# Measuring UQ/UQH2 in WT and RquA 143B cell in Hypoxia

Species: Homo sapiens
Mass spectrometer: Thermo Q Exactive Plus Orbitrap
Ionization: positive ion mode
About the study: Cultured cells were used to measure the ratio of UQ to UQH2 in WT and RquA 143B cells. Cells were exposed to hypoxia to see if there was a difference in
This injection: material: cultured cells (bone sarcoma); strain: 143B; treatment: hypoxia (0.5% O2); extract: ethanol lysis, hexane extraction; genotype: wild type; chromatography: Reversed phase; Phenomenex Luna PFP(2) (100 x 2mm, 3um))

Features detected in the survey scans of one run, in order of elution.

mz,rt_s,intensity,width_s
827.689,40,4.0e4,8
862.650,40,8.7e4,8
866.679,40,5.0e4,1
843.691,40,4.6e4,3
886.626,40,3.8e4,2
848.665,40,7.2e4,3
826.658,40,4.6e4,3
734.300,40,4.0e4,9
760.300,41,8.3e4,9
861.643,41,6.4e4,4
844.546,41,4.7e4,4
652.538,41,6.2e4,8
797.059,41,3.6e4,2
804.569,41,8.2e4,6
846.515,41,3.8e4,4
805.063,41,3.5e4,3
791.574,41,1.1e5,2
779.561,41,7.4e4,7
761.302,41,4.8e4,7
734.843,41,3.4e4,1
760.358,41,8.0e4,3
888.545,41,5.9e4,5
765.589,41,5.3e4,2
629.544,42,4.7e4,6
872.554,42,3.4e4,2
651.533,42,1.2e5,17
760.875,42,7.7e4,8
844.534,42,5.3e4,2
781.054,42,4.8e4,2
886.626,42,4.4e4,2
906.600,42,4.2e4,2
767.057,42,3.9e4,5
739.544,42,7.3e4,8
794.072,42,3.5e4,1
760.058,42,3.4e4,5
795.066,42,3.3e4,2
631.621,42,6.8e4,1
761.361,42,4.0e4,6
768.048,42,3.8e4,4
828.678,42,4.6e4,1
773.068,42,3.5e4,5
788.056,42,3.9e4,7
613.615,42,8.1e4,3
842.712,42,7.9e4,3
633.643,42,5.4e4,2
780.061,42,3.9e4,6
781.061,42,3.5e4,2
782.066,42,3.4e4,2
865.640,42,3.8e4,1
850.675,43,6.9e4,1
828.667,43,3.9e4,1
777.567,43,8.5e4,2
631.632,43,5.5e4,3
891.652,43,3.9e4,1
864.668,43,5.2e4,3
717.562,43,4.5e4,1
825.654,43,5.4e4,1
882.605,43,4.1e4,1
787.070,43,3.7e4,2
604.535,43,3.5e4,2
755.548,44,1.3e5,5
830.571,44,9.3e4,6
844.616,44,7.8e4,1
868.541,44,5.2e4,2
782.078,44,3.5e4,1
847.637,44,3.4e4,4
840.535,44,9.4e4,2
770.059,44,7.9e4,2
817.712,44,6.4e4,1
796.081,44,5.8e4,2
765.561,44,4.5e4,1
789.086,44,4.3e4,3
892.665,44,4.1e4,2
783.063,44,1.2e5,2
797.087,44,8.7e4,2
776.078,44,8.5e4,4
790.090,44,8.0e4,2
808.078,44,6.2e4,2
810.102,44,4.9e4,2
801.080,44,4.3e4,2
882.590,44,4.2e4,2
728.522,44,1.5e5,5
804.579,44,9.1e4,6
935.628,44,8.1e4,1
763.062,44,6.5e4,2
802.093,44,4.6e4,1
795.064,44,4.4e4,1
843.607,44,4.3e4,2
845.618,44,4.0e4,1
822.096,44,3.9e4,1
762.053,44,3.8e4,1
775.078,44,3.7e4,1
829.571,44,3.4e4,2
838.551,44,1.0e5,1
885.561,44,8.5e4,4
802.588,44,8.4e4,1
933.562,44,6.5e4,2
916.522,44,4.1e4,2
641.934,44,4.5e4,1
709.925,44,4.1e4,1
675.951,44,3.5e4,3
719.958,44,1.1e5,2
842.607,44,8.4e4,4
863.544,44,4.6e4,2
651.968,45,1.5e5,2
787.949,45,8.9e4,1
855.943,45,8.9e4,2
924.569,45,7.3e4,3
968.549,45,6.9e4,4
991.922,45,5.1e4,1
846.648,45,3.9e4,1
827.550,45,3.8e4,1
960.511,45,1.0e5,3
884.578,45,9.5e4,4
853.567,45,7.0e4,3
803.561,45,6.3e4,4
880.602,45,5.3e4,2
839.563,45,5.0e4,2
607.966,45,4.7e4,3
616.816,45,4.6e4,4
618.829,45,3.7e4,3
932.553,45,1.2e5,3
837.545,45,1.1e5,3
903.651,45,5.8e4,3
907.540,45,5.5e4,3
930.514,45,4.6e4,2
886.775,45,3.8e4,2
952.556,45,3.7e4,3
931.523,45,1.5e5,4
946.548,45,1.3e5,2
678.902,45,1.0e5,2
746.881,45,9.4e4,2
862.584,45,8.7e4,3
905.677,45,6.3e4,3
926.553,45,6.0e4,2
873.333,45,4.3e4,1
621.930,45,4.0e4,2
762.807,45,1.5e5,2
972.505,45,1.4e5,3
610.916,45,1.3e5,2
901.571,45,1.2e5,4
944.548,45,1.0e5,4
901.811,45,8.0e4,1
832.812,45,8.0e4,2
867.819,45,6.6e4,2
968.807,45,6.0e4,1
833.831,45,6.0e4,1
941.327,45,5.5e4,1
907.326,45,5.1e4,1
839.686,45,5.1e4,2
888.552,45,4.6e4,1
843.617,45,4.3e4,2
600.885,45,4.1e4,2
608.880,45,3.9e4,2
684.806,45,3.9e4,3
805.352,45,3.4e4,1
696.847,45,1.3e5,2
736.856,45,1.2e5,2
935.807,45,7.0e4,2
814.880,45,6.7e4,2
761.823,45,5.2e4,2
731.841,45,4.0e4,2
628.859,45,1.6e5,3
804.843,45,1.3e5,2
764.832,45,8.9e4,2
668.869,45,7.7e4,2
973.522,45,6.5e4,3
969.566,45,4.4e4,2
799.835,45,4.2e4,2
981.174,45,3.6e4,1
848.789,46,1.4e5,2
916.785,46,1.2e5,2
969.801,46,8.0e4,2
947.545,46,6.0e4,2
787.959,46,5.7e4,1
863.554,46,5.5e4,1
780.802,46,1.6e5,2
798.626,46,1.4e5,1
932.539,46,1.1e5,1
838.567,46,1.1e5,1
987.528,46,1.1e5,3
984.771,46,9.8e4,2
859.583,46,8.7e4,3
905.535,46,8.6e4,4
900.818,46,7.3e4,2
950.857,46,6.1e4,2
920.546,46,8.5e4,4
945.541,46,5.8e4,2
863.544,46,4.2e4,1
714.815,46,3.8e4,2
845.608,46,3.5e4,2
898.544,46,3.5e4,4
970.545,46,5.1e4,3
849.527,46,5.0e4,2
914.795,46,4.7e4,1
846.804,46,4.1e4,2
890.559,46,4.0e4,1
642.835,46,3.7e4,2
734.226,46,3.6e4,2
802.557,46,9.0e4,3
666.239,46,4.6e4,1
839.578,46,5.0e4,1
710.823,46,4.6e4,1
990.789,47,1.4e5,1
906.550,47,5.7e4,1
710.814,47,4.9e4,1
841.545,47,4.5e4,1
855.803,47,4.3e4,1
778.800,47,4.0e4,1
710.225,47,3.7e4,1
787.836,47,3.3e4,1
912.774,47,5.7e4,1
853.548,47,5.4e4,1
980.763,47,5.4e4,1
903.678,47,5.3e4,1
642.239,47,4.6e4,2
854.576,47,3.5e4,2
640.822,47,1.2e5,2
708.811,47,9.4e4,1
844.785,47,6.4e4,1
776.800,47,6.2e4,1
916.528,47,4.9e4,1
796.779,47,3.4e4,1
802.793,47,9.5e4,1
938.781,47,7.7e4,1
988.523,47,4.9e4,4
734.813,47,1.4e5,1
870.784,47,8.9e4,1
660.804,47,7.8e4,1
656.798,47,6.6e4,1
728.791,47,5.7e4,1
954.749,47,3.8e4,1
894.544,47,8.9e4,4
880.575,47,5.9e4,1
750.792,47,5.4e4,1
724.784,47,4.9e4,1
962.522,47,4.9e4,3
839.563,47,4.4e4,1
890.518,47,4.4e4,2
976.484,47,4.0e4,2
614.812,47,1.1e5,1
682.801,47,7.8e4,4
818.766,47,5.2e4,1
698.776,47,3.9e4,1
600.838,47,3.6e4,1
934.514,48,1.1e5,2
608.794,48,4.1e4,1
942.523,48,4.0e4,4
676.781,48,3.5e4,1
672.768,48,3.5e4,1
840.501,48,1.2e5,1
908.507,48,7.0e4,5
947.503,48,4.8e4,1
630.782,48,3.6e4,2
874.558,48,1.3e5,6
925.516,48,7.9e4,3
916.537,48,6.7e4,1
873.556,48,6.4e4,2
895.555,48,4.2e4,2
883.504,48,3.9e4,1
813.573,48,1.4e5,1
764.591,48,6.8e4,1
920.511,48,5.6e4,1
895.539,48,4.9e4,3
960.525,48,4.1e4,1
822.539,48,1.2e5,2
853.646,48,1.2e5,1
872.550,48,1.2e5,3
950.484,48,4.3e4,1
875.574,48,5.9e4,1
949.546,48,5.5e4,2
731.515,48,5.3e4,2
926.521,48,5.2e4,2
853.671,49,1.2e5,1
854.657,49,1.0e5,1
946.688,49,4.8e4,1
776.555,49,9.5e4,3
860.618,49,6.9e4,1
910.705,49,6.1e4,1
829.569,49,5.0e4,1
935.527,49,4.5e4,3
870.649,49,9.7e4,1
924.682,49,7.0e4,2
851.652,49,6.8e4,2
922.673,49,4.8e4,1
631.635,49,4.4e4,3
629.537,49,4.3e4,2
882.668,49,1.4e5,1
840.659,49,3.4e4,1
822.631,49,1.5e5,2
930.661,49,4.2e4,1
864.661,49,3.9e4,1
601.521,49,8.3e4,1
604.616,49,7.6e4,1
861.512,49,5.7e4,1
928.632,50,1.3e5,2
862.501,50,3.7e4,1
863.671,50,3.7e4,3
631.623,50,9.8e4,1
701.408,50,5.8e4,1
886.623,50,7.9e4,2
844.527,50,7.6e4,2
902.523,50,3.4e4,1
889.538,50,6.2e4,2
858.614,50,5.9e4,1
862.634,51,6.5e4,3
848.531,51,1.1e5,1
845.517,51,8.2e4,5
728.544,51,6.5e4,7
862.511,51,6.1e4,5
874.563,51,5.1e4,1
765.582,51,4.5e4,1
797.068,51,3.5e4,1
846.514,51,8.9e4,12
761.364,51,5.1e4,7
794.065,51,3.4e4,4
801.065,51,3.4e4,2
861.489,51,1.3e5,3
761.483,51,9.4e4,1
717.574,51,4.7e4,2
708.551,51,4.3e4,2
802.070,51,4.0e4,5
772.074,51,3.4e4,5
898.567,51,5.2e4,2
796.062,51,3.7e4,2
799.656,51,1.4e5,2
777.563,51,7.6e4,2
858.589,51,5.6e4,1
941.490,51,4.2e4,10
830.562,52,7.8e4,2
826.554,52,7.2e4,1
804.565,52,7.0e4,4
860.636,52,6.7e4,6
842.702,52,6.5e4,4
789.481,52,6.4e4,1
851.506,52,3.7e4,2
870.554,52,3.5e4,1
841.714,52,9.7e4,2
872.550,52,4.7e4,4
795.067,52,4.6e4,8
856.591,52,8.2e4,7
855.557,52,4.4e4,2
817.467,52,5.2e4,1
679.512,52,8.8e4,7
700.526,52,5.9e4,11
760.058,52,3.7e4,8
906.587,52,3.6e4,3
734.844,52,3.4e4,1
887.560,53,1.4e5,16
861.515,53,9.4e4,3
825.674,53,9.1e4,1
844.525,53,8.4e4,11
854.541,53,7.8e4,3
910.531,53,5.8e4,6
892.512,53,4.3e4,6
905.603,53,9.4e4,13
755.535,53,8.3e4,2
616.633,53,5.1e4,9
702.542,53,4.7e4,8
885.574,53,3.5e4,1
734.354,53,3.9e4,2
850.689,53,6.5e4,2
801.068,53,4.0e4,1
886.522,53,3.8e4,1
691.548,53,3.7e4,8
842.713,53,7.7e4,1
857.579,53,4.8e4,10
902.539,54,3.4e4,2
888.545,54,1.0e5,7
850.494,54,7.6e4,3
830.573,54,6.7e4,3
717.565,54,4.9e4,35
773.067,54,4.7e4,7
775.042,54,4.3e4,2
904.594,54,1.5e5,12
651.534,54,1.2e5,12
854.554,54,4.1e4,1
791.569,54,1.4e5,7
694.568,54,1.4e5,20
841.573,54,4.2e4,1
789.057,54,4.1e4,1
878.535,54,3.9e4,6
842.706,54,8.9e4,1
826.661,54,4.6e4,1
691.458,54,4.0e4,2
807.604,54,1.4e5,24
847.528,54,4.9e4,2
868.521,54,3.9e4,2
713.444,54,1.1e5,2
755.551,54,5.9e4,2
849.522,54,3.7e4,3
796.071,54,3.4e4,1
729.417,55,7.3e4,2
804.576,55,6.3e4,1
853.495,55,4.3e4,3
850.466,55,8.8e4,2
741.552,55,5.0e4,1
848.652,55,5.7e4,5
648.455,55,5.0e4,1
843.694,55,4.2e4,2
